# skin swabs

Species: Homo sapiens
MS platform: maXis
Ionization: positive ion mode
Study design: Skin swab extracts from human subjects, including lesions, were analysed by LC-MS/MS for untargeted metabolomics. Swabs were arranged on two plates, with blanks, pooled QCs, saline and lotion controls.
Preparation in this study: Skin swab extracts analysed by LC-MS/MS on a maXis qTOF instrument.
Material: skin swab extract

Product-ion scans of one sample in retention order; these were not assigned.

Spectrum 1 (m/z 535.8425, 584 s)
abundant (>40%) | 282.2777	283.2786	284.3266	316.7917	318.7913	363.7867	489.8076	490.8150
less abundant (10-40%) | 273.8049	274.8219	275.8010	289.7939	336.7789	337.1194	365.9596	379.7822	382.8009	404.8244	469.7885	471.8006	487.8281	489.9333

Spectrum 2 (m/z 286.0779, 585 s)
abundant (>40%) | 228.1195
less abundant (10-40%) | 80.9462	202.8543	215.8949	227.1394	229.1237	244.1399	244.8882	245.8792	261.8992	262.9098
low abundance (<10%) | 205.8603	233.9002	235.8757	238.8813	243.8813	263.8875	279.9039	281.9056	282.1589	284.1575	284.3269

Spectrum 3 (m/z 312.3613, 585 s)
abundant (>40%) | 312.3642
less abundant (10-40%) | 181.1959	228.1199	258.0632	291.9567	310.3141
low abundance (<10%) | 118.9550	195.0954	235.0287	288.1081	289.8419

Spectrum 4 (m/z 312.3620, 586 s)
abundant (>40%) | 312.3586
less abundant (10-40%) | 107.9677	143.9579	157.0018	166.0738	228.1371	230.1636	293.9020	310.3045
low abundance (<10%) | 82.9412	310.3537

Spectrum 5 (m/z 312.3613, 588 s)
abundant (>40%) | 312.3609
less abundant (10-40%) | 144.9892	228.1232	234.2062	241.9919	250.0975	256.1155	275.2186	293.2278	294.2997
low abundance (<10%) | 210.0122	284.0631

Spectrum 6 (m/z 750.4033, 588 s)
abundant (>40%) | 709.3799	710.3809	711.3875
less abundant (10-40%) | 331.1460	387.2054	693.3422	694.3483	695.3313	712.3924
low abundance (<10%) | 235.0582	284.2603	395.2123	398.1606	432.8358	455.9683	471.1469	489.3302	542.1033	554.0414	630.8918	639.2806	737.2855

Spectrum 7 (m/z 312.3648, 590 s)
abundant (>40%) | 312.3604
less abundant (10-40%) | 80.9490	82.9501	181.1897
low abundance (<10%) | 228.1172	245.2266	268.1736	276.9003

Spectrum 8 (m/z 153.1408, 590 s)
abundant (>40%) | 153.1390
low abundance (<10%) | 94.8946	109.0366	110.0694	111.0908	135.9195

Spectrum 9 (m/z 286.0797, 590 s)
abundant (>40%) | 228.1191
less abundant (10-40%) | 80.9481	284.3255	286.0798
low abundance (<10%) | 82.9557	174.8588	188.0788	202.8686	229.1245	230.9638	241.2296	261.8928	263.8808

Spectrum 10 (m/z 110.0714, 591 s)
abundant (>40%) | 99.5113	110.0713
less abundant (10-40%) | 90.5034	108.5176

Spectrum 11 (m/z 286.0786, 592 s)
abundant (>40%) | 228.1218
less abundant (10-40%) | 215.8804	261.8979
low abundance (<10%) | 80.9447	193.1018	200.8557	230.8615	243.9109	243.9975	245.8742	247.1813	256.8853	262.8972	280.9075	284.3359

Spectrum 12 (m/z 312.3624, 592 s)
abundant (>40%) | 312.3626
low abundance (<10%) | 97.1020	191.9965	242.8338	310.3152

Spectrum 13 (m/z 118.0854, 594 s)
abundant (>40%) | 118.0845
less abundant (10-40%) | 114.9444

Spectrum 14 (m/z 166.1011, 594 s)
abundant (>40%) | 166.0980
less abundant (10-40%) | 123.0915	148.0854
low abundance (<10%) | 107.0570	124.0898	125.0821

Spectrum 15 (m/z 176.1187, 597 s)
abundant (>40%) | 96.0704	176.1167
less abundant (10-40%) | 118.0647	136.0827	161.1222

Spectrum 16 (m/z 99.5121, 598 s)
abundant (>40%) | 78.9986	83.9983	87.0028	88.0049	97.0088	98.0077
less abundant (10-40%) | 79.9949	84.9937	89.0015	90.9461	91.0041	92.0022

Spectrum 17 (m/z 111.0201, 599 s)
abundant (>40%) | 111.0201
less abundant (10-40%) | 87.0043	97.0095	99.0126	100.0128
low abundance (<10%) | 78.9978	88.0046	89.0010	90.0066	91.0085	96.0085	97.0278	98.0029	99.9532	100.9564	101.0111	106.0153	109.0196

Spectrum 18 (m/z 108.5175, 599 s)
abundant (>40%) | 87.0038	98.0165
less abundant (10-40%) | 89.0055	96.0110	96.9415	99.0172
low abundance (<10%) | 103.9683

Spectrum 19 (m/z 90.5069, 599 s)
abundant (>40%) | 77.9988	78.9988	87.0038	88.0048
less abundant (10-40%) | 79.0185	84.9950	88.0254	89.0053
low abundance (<10%) | 79.9966

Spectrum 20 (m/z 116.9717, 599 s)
abundant (>40%) | 116.9728
less abundant (10-40%) | 74.9384	95.9519	103.9697	113.9648
low abundance (<10%) | 92.9471

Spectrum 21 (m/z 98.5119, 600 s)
abundant (>40%) | 87.0032	88.0058
less abundant (10-40%) | 77.9974	82.9376	95.0127	97.0087
low abundance (<10%) | 74.9362	78.1070	89.9395	90.0128	90.9447	95.9602	96.0034	96.0806

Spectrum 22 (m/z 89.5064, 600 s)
abundant (>40%) | 87.0033
less abundant (10-40%) | 77.9980	82.9958	88.0048
low abundance (<10%) | 77.0017	81.9359
